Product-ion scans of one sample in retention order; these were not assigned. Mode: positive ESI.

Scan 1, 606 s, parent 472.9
dominant (over 40%): 135.0	201.0
intermediate (10 to 40%): 130.0	133.0	137.0	171.0	172.1	226.9	252.1	262.9	319.1	429.3	471.3	471.4

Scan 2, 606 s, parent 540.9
dominant (over 40%): 201.0
intermediate (10 to 40%): 139.1	159.0	174.1	227.0	254.3	262.2	271.0	272.0	336.9	358.5	497.3	538.1	538.6

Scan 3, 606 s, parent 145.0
dominant (over 40%): 104.0	122.0	132.0
intermediate (10 to 40%): 105.0	106.0	119.1	124.0	132.1	134.0	135.1
minor (up to 10%): 104.9	122.6	124.1	131.1

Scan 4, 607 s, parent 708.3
dominant (over 40%): 667.2	669.2
intermediate (10 to 40%): 668.2
minor (up to 10%): 159.0	173.1	227.0	242.9	336.9	352.2	430.8	439.2	488.8	668.5	670.2

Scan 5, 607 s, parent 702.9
dominant (over 40%): 227.0
intermediate (10 to 40%): 159.0	228.0	294.9	327.2	362.9
minor (up to 10%): 135.0	147.0	227.7	238.9	284.3	307.2	365.1	467.5

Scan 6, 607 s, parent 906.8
dominant (over 40%): 159.0	227.0	362.9	430.9	498.9	566.9	735.2
intermediate (10 to 40%): 294.9	365.2	492.6	634.9	636.3	768.6	769.6

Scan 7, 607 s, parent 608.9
dominant (over 40%): 201.0
intermediate (10 to 40%): 132.0	135.0	159.0	200.1	202.0	227.0	231.1	266.0	271.0	285.1	324.2	337.0	337.9

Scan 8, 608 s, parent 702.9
dominant (over 40%): 227.0
intermediate (10 to 40%): 159.0	228.0	294.9	362.9
minor (up to 10%): 179.1	197.1	209.1	336.9	363.0	363.9	389.2	430.9	669.5

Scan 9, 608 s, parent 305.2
dominant (over 40%): 305.2
intermediate (10 to 40%): 91.1	212.2	246.1	248.1	262.2	289.1

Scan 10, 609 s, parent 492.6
dominant (over 40%): 492.6
intermediate (10 to 40%): 241.9	309.9	382.3	490.5
minor (up to 10%): 109.1	134.0	150.1	240.2	242.9	357.1	381.3	407.2	454.4

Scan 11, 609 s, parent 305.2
dominant (over 40%): 212.2	305.2
intermediate (10 to 40%): 91.1	290.2	305.2

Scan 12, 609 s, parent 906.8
dominant (over 40%): 227.0	430.9	498.9	634.9	703.9	769.6	770.9	838.3
intermediate (10 to 40%): 243.9	567.9	635.9	702.9	770.7	850.7

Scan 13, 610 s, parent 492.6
dominant (over 40%): 222.9	490.5	492.6
intermediate (10 to 40%): 91.0	159.0	159.0	218.9	240.9	242.3	249.1	268.3	311.9	330.9	381.3

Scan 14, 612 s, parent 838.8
dominant (over 40%): 227.0	294.9	362.9	430.9
intermediate (10 to 40%): 135.0	363.9	480.4	498.9	566.9	625.8	667.3	703.5	704.4	776.6

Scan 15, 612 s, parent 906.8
dominant (over 40%): 227.0	430.9	498.9	623.3	703.5
intermediate (10 to 40%): 184.1	362.9	362.9	381.3	431.9	566.9	591.8	753.9	838.5

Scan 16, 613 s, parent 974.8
dominant (over 40%): 227.0	430.9	498.9
intermediate (10 to 40%): 159.0	287.0	294.9	431.9	566.9	587.6	658.8	789.5	835.6	836.2	887.7

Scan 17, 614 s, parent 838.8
dominant (over 40%): 227.0	362.9	430.9
intermediate (10 to 40%): 159.0	228.0	381.3	399.2	431.9	498.9	501.1	560.6	659.3	661.8	703.5

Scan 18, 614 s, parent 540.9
dominant (over 40%): 201.0
intermediate (10 to 40%): 130.0	133.0	133.0	135.0	150.1	159.0	198.0	202.0	239.1	271.0	398.9	537.6	538.6

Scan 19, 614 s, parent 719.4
dominant (over 40%): 159.0	184.1	227.0	242.9	719.4
intermediate (10 to 40%): 135.0	201.0	203.0	229.0	336.9	430.9	445.2	535.9	559.6

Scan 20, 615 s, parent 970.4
dominant (over 40%): 227.0	271.0	376.9	623.3	667.7	668.2	761.9	882.8	887.7	900.7	904.8	911.5	937.4	970.4

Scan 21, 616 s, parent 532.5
dominant (over 40%): 532.5
intermediate (10 to 40%): 123.0	159.0	201.0	201.3	201.5	232.9	241.9	265.1	329.2	475.3	529.4	529.5	532.4

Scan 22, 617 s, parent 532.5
dominant (over 40%): 226.9	532.5
intermediate (10 to 40%): 108.0	159.0	222.9	240.9	244.9	279.2	297.2	298.9	329.2	375.2	530.4	532.4

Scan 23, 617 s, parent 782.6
dominant (over 40%): 184.1	227.0	721.5	723.5	780.5	782.6
intermediate (10 to 40%): 147.0	306.6	336.9	556.8	599.5	602.8	647.6	722.5

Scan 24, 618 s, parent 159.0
dominant (over 40%): 130.1	146.1
intermediate (10 to 40%): 118.1	131.1	144.1	159.1
minor (up to 10%): 90.5

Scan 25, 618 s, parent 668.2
dominant (over 40%): 226.9	352.9	430.9
intermediate (10 to 40%): 150.1	242.9	294.9	336.9	381.3	416.1	464.9	465.2	532.9	597.3	665.8

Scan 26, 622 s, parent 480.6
dominant (over 40%): 480.6
minor (up to 10%): 141.0	162.9	193.0	229.3	242.3	270.3	277.2	279.9	307.2	461.2	480.4	480.7	480.7

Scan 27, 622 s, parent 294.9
dominant (over 40%): 92.0	159.0	223.1
intermediate (10 to 40%): 158.2	263.1

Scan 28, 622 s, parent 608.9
dominant (over 40%): 201.0	266.0
intermediate (10 to 40%): 135.0	150.1	227.0	235.1	236.1	240.3	336.9	363.9	379.9	436.3
minor (up to 10%): 298.9	310.9

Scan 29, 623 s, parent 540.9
dominant (over 40%): 201.0	538.6
intermediate (10 to 40%): 130.0	135.0	156.0	159.0	198.0	203.0	227.0	228.0	273.2	309.2	538.3	538.3

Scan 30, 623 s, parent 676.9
dominant (over 40%): 226.9	336.9	404.9
intermediate (10 to 40%): 136.1	184.1	271.0	310.2	339.0	401.9	474.9	533.3	540.9	574.8	612.9

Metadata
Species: Homo sapiens
MS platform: maXis
Preparation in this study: Mucus samples analysed by UPLC-MS/MS on a maXis QTOF instrument.
This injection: material: sinus mucus
Project: CF sinusitis samples
